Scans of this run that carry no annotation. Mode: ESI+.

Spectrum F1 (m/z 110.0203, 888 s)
77.9999 : 0.061
86.0069 : 0.059
87.0047 : 1.000
88.0063 : 0.021
95.0121 : 0.051
96.0100 : 0.660
97.0081 : 0.028
98.0148 : 0.070
99.0134 : 0.210
99.9473 : 0.036
105.0156 : 0.058
108.0190 : 0.024
110.0208 : 0.067

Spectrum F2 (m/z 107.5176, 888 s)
77.0005 : 0.198
84.0161 : 0.153
86.0064 : 1.000
87.0044 : 0.904
88.9520 : 0.172
90.9492 : 0.178
94.0118 : 0.382
95.0133 : 0.611
95.0305 : 0.185
96.0094 : 0.465
97.0102 : 0.153
99.9498 : 0.172
103.9958 : 0.229

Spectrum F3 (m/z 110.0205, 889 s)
77.9995 : 0.071
86.0076 : 0.036
87.0048 : 1.000
95.0111 : 0.027
96.0095 : 0.615
97.0108 : 0.038
98.0133 : 0.051
99.0138 : 0.208
105.0154 : 0.044
108.0186 : 0.033
110.0197 : 0.068

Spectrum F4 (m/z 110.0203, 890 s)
77.9999 : 0.080
86.0061 : 0.046
87.0045 : 1.000
95.0106 : 0.049
96.0099 : 0.812
97.0107 : 0.066
98.0146 : 0.111
99.0140 : 0.254
105.0143 : 0.088
108.0204 : 0.043
110.0210 : 0.112

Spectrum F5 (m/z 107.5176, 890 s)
82.0007 : 0.236
83.9844 : 0.255
86.0072 : 1.000
88.9329 : 0.245
93.0187 : 0.291
95.0115 : 0.673
96.0104 : 0.673
97.0130 : 0.282
104.0177 : 0.245

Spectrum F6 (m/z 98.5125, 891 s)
77.9990 : 0.058
79.0186 : 0.023
81.9977 : 0.028
82.9996 : 0.033
86.0060 : 0.021
87.0053 : 1.000
90.0027 : 0.030
90.9469 : 0.077
95.0137 : 0.083
96.0101 : 0.875
97.0105 : 0.069

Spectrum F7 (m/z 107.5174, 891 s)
77.9997 : 0.211
83.9780 : 0.154
86.0034 : 0.244
87.0045 : 0.333
95.0134 : 1.000
95.9364 : 0.187
96.0095 : 0.521
97.0071 : 0.146
98.0145 : 0.228
105.0317 : 0.268
105.1092 : 0.130

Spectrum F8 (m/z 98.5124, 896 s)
77.9983 : 0.068
82.9958 : 0.023
86.0078 : 0.030
87.0050 : 1.000
87.0700 : 0.025
90.9487 : 0.079
95.0113 : 0.032
96.0094 : 0.762
97.0048 : 0.033

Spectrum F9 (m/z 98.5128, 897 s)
77.9998 : 0.147
86.0072 : 0.178
86.1047 : 0.064
87.0048 : 1.000
88.0009 : 0.096
88.9513 : 0.049
90.9419 : 0.053
94.9662 : 0.031
95.0125 : 0.300
96.0097 : 0.640
97.0110 : 0.182

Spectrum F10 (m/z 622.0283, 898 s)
103.0088 : 0.048
181.9888 : 0.044
231.9231 : 0.061
232.9215 : 0.046
243.9503 : 0.053
245.9395 : 0.158
247.9279 : 0.048
248.9204 : 0.054
249.9093 : 0.053
250.9846 : 0.064
254.9246 : 0.074
268.9128 : 0.039
274.9458 : 0.051
287.9607 : 0.069
289.9401 : 0.058
290.9316 : 0.051
298.8514 : 0.058
320.1137 : 0.066
331.9530 : 0.090
354.0143 : 0.066
370.1883 : 0.067
475.9876 : 0.071
476.0280 : 0.059
477.9881 : 0.049
514.6252 : 0.053
542.8140 : 0.054
583.5192 : 0.053
622.0303 : 1.000

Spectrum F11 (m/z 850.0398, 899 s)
153.9614 : 0.075
226.8884 : 0.066
256.9682 : 0.139
257.9373 : 0.066
267.0122 : 0.063
317.9452 : 0.096
339.9430 : 0.069
359.9485 : 0.114
383.9455 : 0.078
401.1328 : 0.069
414.9395 : 0.066
441.9984 : 0.090
451.9565 : 0.117
465.7757 : 0.160
471.9589 : 0.169
473.9273 : 0.078
474.9546 : 0.087
523.9667 : 0.123
583.9921 : 0.072
675.9777 : 0.181
681.0880 : 0.078
696.1282 : 0.090
743.9010 : 0.078
807.9205 : 0.175
808.0014 : 1.000
808.7645 : 0.078
809.0145 : 0.193
850.0481 : 0.949

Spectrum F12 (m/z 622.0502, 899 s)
155.0125 : 0.261
158.9699 : 0.250
182.9680 : 0.273
206.0601 : 0.386
212.9102 : 0.295
227.9896 : 0.261
231.1073 : 0.386
245.9400 : 0.727
245.9898 : 0.364
246.9254 : 0.261
257.8989 : 0.307
265.9394 : 0.273
267.9425 : 0.443
289.9394 : 1.000
290.9293 : 0.580
307.9554 : 0.432
309.2463 : 0.420
312.9351 : 0.307
329.9623 : 0.591
332.9364 : 0.432
334.9533 : 0.273
338.7073 : 0.261
373.7801 : 0.364
393.9622 : 0.716
431.9782 : 0.284
571.6573 : 0.341
581.0402 : 0.273
616.9822 : 0.420

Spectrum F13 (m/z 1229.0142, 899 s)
172.8617 : 0.080
226.9385 : 0.102
337.9295 : 0.087
370.9806 : 0.068
392.9416 : 0.110
401.8173 : 0.099
403.9466 : 0.072
537.8276 : 0.091
789.9922 : 0.064
844.2028 : 0.068
872.7955 : 0.091
872.9564 : 0.193
873.9733 : 0.102
966.0167 : 0.076
984.8566 : 0.083
984.9816 : 0.197
985.9786 : 0.148
1064.0105 : 0.106
1096.6743 : 0.064
1096.8320 : 0.087
1096.9183 : 0.072
1096.9908 : 0.348
1097.9780 : 0.106
1101.0914 : 0.106
1120.9337 : 0.080
1134.3805 : 0.095
1144.3638 : 0.072
1229.0156 : 1.000

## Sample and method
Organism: Mus musculus
Mass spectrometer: maXis
Material: cecum
Treatment: control with PIC
Title: CalTech murine model autism study
Accession: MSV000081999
